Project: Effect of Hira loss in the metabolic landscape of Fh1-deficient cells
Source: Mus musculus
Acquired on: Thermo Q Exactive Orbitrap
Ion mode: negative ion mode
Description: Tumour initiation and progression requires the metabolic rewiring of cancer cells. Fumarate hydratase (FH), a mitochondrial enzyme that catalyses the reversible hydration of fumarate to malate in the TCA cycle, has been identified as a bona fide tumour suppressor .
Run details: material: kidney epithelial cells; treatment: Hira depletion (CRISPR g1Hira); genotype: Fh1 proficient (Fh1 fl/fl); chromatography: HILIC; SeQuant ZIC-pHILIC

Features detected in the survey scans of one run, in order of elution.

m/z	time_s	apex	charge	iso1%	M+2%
376.888	1003	3.1e5	-	-	-
268.918	1003	3.0e5	-	-	-
772.247	1004	1.3e6	2	75	-
838.058	1004	1.0e6	-	-	-
789.405	1004	1.0e6	-	-	-
84.991	1004	1.0e6	-	-	-
897.706	1004	1.0e6	-	-	-
825.229	1004	1.0e6	-	-	-
537.834	1004	1.0e6	-	-	-
767.415	1004	1.0e6	-	-	-
73.727	1004	8.1e5	-	-	-
237.933	1004	8.0e5	-	-	-
648.119	1004	6.7e5	-	-	-
125.981	1004	6.4e5	-	-	-
663.808	1004	6.2e5	-	-	-
610.826	1004	6.0e5	-	-	-
99.006	1004	5.9e5	-	-	-
180.927	1004	5.9e5	-	-	-
79.865	1004	5.8e5	-	-	-
683.774	1004	5.7e5	3	77	-
408.885	1004	5.2e5	-	-	-
690.277	1004	4.4e5	-	-	-
855.727	1004	4.2e5	-	-	-
743.259	1004	4.2e5	-	-	-
70.312	1004	3.8e5	-	-	-
91.972	1004	3.3e5	-	-	-
641.778	1004	3.3e5	-	-	-
126.710	1004	1.9e5	-	-	-
522.865	1004	1.9e5	-	-	-
747.790	1004	1.9e5	-	-	-
645.292	1004	1.8e5	-	-	-
676.114	1004	1.7e5	-	-	-
661.453	1004	1.5e5	-	-	-
100.219	1005	1.2e6	-	-	-
568.834	1005	9.5e5	-	-	-
83.726	1005	8.8e5	-	-	-
168.973	1005	7.9e5	-	-	-
505.850	1005	7.8e5	-	-	-
580.313	1005	7.7e5	2	78	-
860.048	1005	7.4e5	-	-	-
864.719	1005	7.2e5	-	-	-
100.002	1005	6.8e5	-	-	-
102.990	1005	6.6e5	-	-	-
895.370	1005	5.4e5	-	-	-
845.226	1005	5.4e5	2	66	-
168.962	1005	4.8e5	-	-	-
321.915	1005	4.8e5	-	-	-
388.888	1005	4.7e5	-	-	-
73.978	1005	4.4e5	-	-	-
754.419	1005	4.3e5	-	-	-
449.845	1005	4.2e5	-	-	-
230.948	1005	4.2e5	-	-	-
710.273	1005	4.0e5	-	-	-
878.210	1005	3.9e5	-	-	-
86.973	1005	3.8e5	-	-	-
110.217	1005	3.8e5	-	-	-
153.202	1005	3.4e5	-	-	-
355.903	1005	3.2e5	-	-	-
182.924	1005	1.9e5	-	-	-
323.884	1005	1.8e5	-	-	-
82.087	1005	1.7e5	-	-	-
252.944	1005	1.5e5	-	-	-
161.976	1005	1.4e5	-	-	-
303.910	1006	1.3e6	-	-	-
792.243	1006	8.4e5	-	-	-
489.855	1006	7.9e5	-	-	-
866.719	1006	7.8e5	-	-	-
82.974	1006	7.6e5	-	-	-
780.761	1006	6.7e5	-	-	-
250.940	1006	6.5e5	-	-	-
208.955	1006	6.4e5	-	-	-
182.989	1006	5.8e5	-	-	-
454.353	1006	5.3e5	2	57	-
205.966	1006	5.2e5	-	-	-
789.740	1006	4.4e5	-	-	-
758.784	1006	3.6e5	-	-	-
311.931	1006	3.6e5	-	-	-
652.817	1006	3.6e5	-	-	-
736.799	1006	3.6e5	-	-	-
769.771	1006	3.5e5	-	-	-
420.865	1006	1.8e5	-	-	-
796.241	1006	1.7e5	-	-	-
85.752	1006	1.5e5	-	-	-
72.534	1006	1.2e5	-	-	-
124.002	1008	1.2e6	-	-	-
707.771	1008	1.1e6	-	-	-
295.406	1008	1.1e6	-	-	-
732.094	1008	9.9e5	-	-	-
431.869	1008	9.8e5	-	-	-
621.816	1008	9.4e5	-	-	-
271.938	1008	8.5e5	-	-	-
190.944	1008	8.3e5	-	-	-
314.919	1008	5.6e5	-	-	-
100.989	1008	5.6e5	-	-	-
473.861	1008	5.3e5	-	-	-
724.776	1008	5.3e5	-	-	-
833.745	1008	5.2e5	-	-	-
164.978	1008	4.5e5	-	-	-
128.981	1008	4.4e5	-	-	-
800.771	1008	4.1e5	-	-	-
